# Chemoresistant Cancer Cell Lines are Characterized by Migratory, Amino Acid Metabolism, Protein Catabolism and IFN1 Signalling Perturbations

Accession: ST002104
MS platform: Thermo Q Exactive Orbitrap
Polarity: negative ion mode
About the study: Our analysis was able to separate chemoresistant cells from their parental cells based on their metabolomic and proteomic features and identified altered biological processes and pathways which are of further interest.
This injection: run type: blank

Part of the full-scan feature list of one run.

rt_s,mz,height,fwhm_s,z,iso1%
182,171.139,2.8e5,10,-,-
183,294.730,3.1e5,9,-,-
183,205.852,2.4e5,9,-,-
183,235.170,1.5e5,7,-,-
184,130.931,2.7e5,46,-,-
184,232.719,2.3e5,15,-,-
184,739.431,1.7e5,9,-,-
184,177.092,1.7e5,39,-,-
185,332.680,2.4e5,6,-,-
185,132.849,1.9e5,8,-,-
185,134.882,1.5e5,8,-,-
186,298.189,2.4e5,5,-,-
186,363.733,1.8e5,9,-,-
186,396.658,1.5e5,10,-,-
187,216.860,2.4e5,25,-,-
188,292.801,3.1e5,16,-,-
188,577.529,2.5e5,5,-,-
188,206.046,1.8e5,7,-,-
188,307.725,1.7e5,12,-,-
188,564.561,1.4e5,8,-,-
189,232.824,1.7e5,8,-,-
190,376.729,2.4e5,54,-,-
190,294.799,4.3e5,52,-,-
190,220.790,2.7e5,13,-,-
191,498.587,2.4e5,19,-,-
191,138.926,1.4e5,5,-,-
192,185.105,2.9e5,18,-,-
192,483.627,2.0e5,9,-,-
192,320.761,1.8e5,38,-,-
192,122.967,1.7e5,9,-,-
193,265.147,6.6e5,19,-,-
193,232.739,3.7e5,10,-,-
193,396.693,2.6e5,223,-,-
193,290.013,2.4e5,25,-,-
193,232.795,2.0e5,8,-,-
193,414.590,2.0e5,19,-,-
194,281.248,4.4e5,13,-,-
194,392.723,3.5e5,55,-,-
194,208.833,3.3e5,21,-,-
194,474.662,2.1e5,10,-,-
